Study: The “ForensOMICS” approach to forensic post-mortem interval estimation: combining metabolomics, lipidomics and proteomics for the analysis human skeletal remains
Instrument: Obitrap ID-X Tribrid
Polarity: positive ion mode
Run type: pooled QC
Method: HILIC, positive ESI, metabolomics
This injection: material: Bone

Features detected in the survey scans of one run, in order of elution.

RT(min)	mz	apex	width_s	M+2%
3.99	429.2456	5.3e4	8	-
3.99	287.1234	5.2e4	8	-
3.99	464.6335	5.1e4	6	-
4.00	266.1107	2.9e5	5	-
4.00	756.0320	2.3e5	20	-
4.00	643.4054	1.5e5	19	-
4.00	992.7441	1.4e5	20	-
4.00	731.9595	1.4e5	18	-
4.00	558.4170	1.1e5	19	-
4.00	508.6596	8.9e4	21	-
4.00	577.8677	8.3e4	18	-
4.00	511.3269	8.1e4	17	-
4.00	173.4617	7.9e4	5	-
4.00	902.1257	7.3e4	18	-
4.00	423.2750	6.6e4	21	-
4.00	220.1053	6.5e4	5	-
4.00	622.3953	5.3e4	16	-
4.01	131.0812	7.2e4	4	-
4.01	108.0805	5.5e4	6	-
4.02	226.0682	1.2e5	5	-
4.02	274.2008	6.5e4	4	-
4.02	492.8161	6.2e4	7	-
4.03	382.2086	7.1e4	7	-
4.04	280.0898	7.5e4	4	-
4.05	770.5491	2.3e5	19	-
4.05	836.0867	1.9e5	19	-
4.05	103.0993	1.7e5	5	-
4.05	624.4550	1.4e5	19	-
4.05	482.4049	1.3e5	19	-
4.05	814.5752	1.1e5	19	-
4.05	682.9983	1.0e5	20	-
4.05	622.1040	1.0e5	22	-
4.05	764.5477	8.9e4	5	-
4.05	536.4029	7.5e4	5	-
4.05	167.0733	5.5e4	5	-
4.06	203.1387	3.7e5	6	-
4.07	101.0593	1.1e5	2	-
4.08	494.8115	3.3e5	3	-
4.08	800.0574	1.8e5	5	-
4.08	567.3611	1.6e5	4	-
4.08	709.9463	1.5e5	19	-
4.08	775.4839	1.4e5	17	-
4.08	705.0114	1.2e5	19	-
4.08	836.5881	1.2e5	19	-
4.08	537.6758	1.2e5	20	-
4.08	552.4828	1.1e5	5	-
4.08	778.5465	1.1e5	19	-
4.08	858.6012	1.1e5	5	-
4.08	611.0531	1.1e5	2	-
4.08	173.4581	1.0e5	3	-
4.08	607.7629	8.0e4	9	-
4.08	453.7849	7.9e4	3	-
4.08	609.3863	7.8e4	18	-
4.08	120.0805	7.7e4	5	-
4.08	640.4029	6.4e4	6	-
4.08	863.5361	5.7e4	5	-
4.08	668.9830	5.7e4	5	-
4.08	820.5117	5.1e4	6	-
4.09	471.7953	1.7e5	6	-
4.09	160.0984	1.5e5	5	-
4.09	158.0245	1.5e5	5	-
4.09	173.4614	1.0e5	2	-
4.11	114.0547	2.9e5	6	-
4.11	522.3548	2.5e5	7	-
4.11	141.1132	9.9e4	6	-
4.12	153.0632	2.2e5	6	-
4.12	118.0860	1.9e5	9	-
4.12	268.0900	6.9e4	5	-
4.13	161.1144	9.3e4	5	-
4.13	160.6837	6.2e4	4	-
4.13	159.5350	5.9e4	4	-
4.14	128.0816	2.1e5	6	-
4.14	173.4607	7.0e4	6	-
4.14	144.1129	5.7e4	5	-
4.14	160.1336	1.3e5	2	-
4.14	160.0844	8.3e4	6	-
4.14	523.3583	8.2e4	7	-
4.15	160.1180	9.5e4	6	-
4.17	292.1269	2.5e5	8	-
4.17	300.1549	9.8e4	17	-
4.17	112.0867	7.0e4	5	-
4.17	384.2244	5.1e4	5	-
4.18	231.1336	7.1e4	5	-
4.18	441.2456	6.2e4	7	-
4.18	363.1657	5.3e4	9	-
4.19	133.0315	1.3e5	4	-
4.19	113.1071	1.0e5	6	-
4.19	150.0581	7.4e4	4	-
4.19	424.2192	6.3e4	7	-
4.21	201.1231	2.7e5	5	-
4.21	322.1368	5.4e4	19	-
4.23	139.0476	7.4e4	6	-
4.23	275.1022	5.3e4	5	-
4.24	160.1329	2.1e5	5	-
4.24	197.1282	1.1e5	6	-
4.24	467.2611	5.2e4	10	-
4.25	203.1387	3.2e5	5	-
4.25	173.4596	1.5e5	2	-
4.25	143.0813	1.4e5	5	-
4.25	669.3235	1.1e5	6	-
4.25	156.0766	1.1e5	5	-
4.25	478.9744	1.1e5	3	-
4.25	154.0973	9.3e4	5	-
4.25	329.1816	8.8e4	4	-
4.25	158.1286	8.2e4	4	-
4.25	312.1550	8.0e4	7	-
4.25	315.1659	6.0e4	4	-
4.25	489.2431	5.7e4	6	-
4.26	124.0867	2.2e5	7	-
4.26	378.1752	6.2e4	6	-
4.28	351.1640	9.0e4	7	-
4.31	520.3328	3.8e5	5	-
4.31	726.5229	3.6e5	6	-
4.31	660.4838	3.1e5	9	-
4.31	770.5488	2.8e5	3	-
4.31	835.5844	2.7e5	5	-
4.31	756.0316	2.6e5	5	-
4.31	816.6393	2.2e5	5	-
4.31	992.7442	2.2e5	3	-
4.31	687.4313	2.0e5	5	-
4.31	778.0450	2.0e5	5	-
4.31	602.4420	1.8e5	3	-
4.31	799.5560	1.8e5	5	-
4.31	731.4577	1.7e5	3	-
4.31	876.6595	1.7e5	5	-
4.31	858.0993	1.6e5	5	-
4.31	822.0714	1.6e5	2	-
4.31	788.6083	1.6e5	5	-
4.31	684.5611	1.5e5	5	-
4.31	832.6342	1.5e5	5	-
4.31	643.9068	1.4e5	5	-
4.31	721.5058	1.4e5	3	-
4.31	700.5558	1.3e5	3	-
4.31	705.0109	1.3e5	3	-
4.31	964.7121	1.3e5	5	-
4.31	727.0242	1.3e5	2	-
4.31	696.4369	1.3e5	2	-
4.31	949.7212	1.3e5	3	-
4.31	920.6860	1.3e5	5	-
4.31	880.1121	1.3e5	2	-
4.31	843.5824	1.2e5	5	-
4.31	775.9853	1.2e5	4	-
4.31	797.4965	1.2e5	5	-
4.31	656.5297	1.2e5	5	-
4.31	194.1173	1.1e5	9	-
4.31	349.1834	1.1e5	3	-
4.31	596.5087	1.1e5	5	-
4.31	660.9853	1.1e5	3	-
4.31	438.3788	1.1e5	10	-
4.31	508.3755	1.1e5	7	-
4.31	842.0229	1.1e5	6	-
4.31	612.5035	9.3e4	3	-
4.31	716.4361	9.2e4	2	-
4.31	305.1567	8.8e4	7	-
4.31	556.4413	8.2e4	5	-
4.31	611.0525	8.1e4	5	-
4.31	512.4149	7.7e4	5	-
4.31	597.7503	7.6e4	2	-
4.31	437.2355	7.5e4	6	-
4.31	753.9721	7.4e4	17	-
4.31	784.4888	7.2e4	2	-
4.31	804.4874	7.1e4	9	-
4.31	923.6373	7.0e4	5	-
4.31	793.0634	6.9e4	8	-
4.31	729.5904	6.9e4	7	-
4.31	393.2098	6.8e4	10	-
4.31	453.7846	6.7e4	6	-
4.31	646.9699	6.3e4	2	-
4.31	158.0922	6.0e4	6	-
4.31	708.5108	5.9e4	3	-
4.31	539.7183	5.8e4	3	-
4.31	464.6338	5.8e4	9	-
4.31	713.0088	5.8e4	13	-
4.31	564.0710	5.7e4	3	-
4.31	455.2612	5.6e4	6	-
4.31	521.7721	5.6e4	6	-
4.31	555.8539	5.5e4	5	-
4.31	569.0684	5.2e4	7	-
4.31	665.7954	5.2e4	3	-
4.31	888.1109	5.1e4	9	-
4.31	436.3994	5.1e4	8	-
4.32	596.3773	7.1e4	10	-
4.32	238.1181	5.6e4	4	-
4.32	578.4128	1.3e5	2	-
4.32	252.0951	8.6e4	6	-
4.32	240.0951	8.1e4	6	-
4.32	822.5722	7.2e4	3	-
4.32	284.1601	5.5e4	7	-
4.33	114.1023	9.9e4	5	-
4.33	214.1182	7.8e4	4	-
4.33	815.0759	5.8e4	6	-
4.33	115.0863	5.7e4	4	-
4.34	126.0547	3.5e5	3	-
4.34	128.1067	1.9e5	5	-
4.34	236.1002	9.9e4	6	-
4.34	111.0914	9.6e4	9	-
4.35	734.0187	3.9e5	5	-
4.35	682.4964	3.3e5	5	-
4.35	860.6650	2.5e5	5	-
4.35	709.4441	2.1e5	4	-
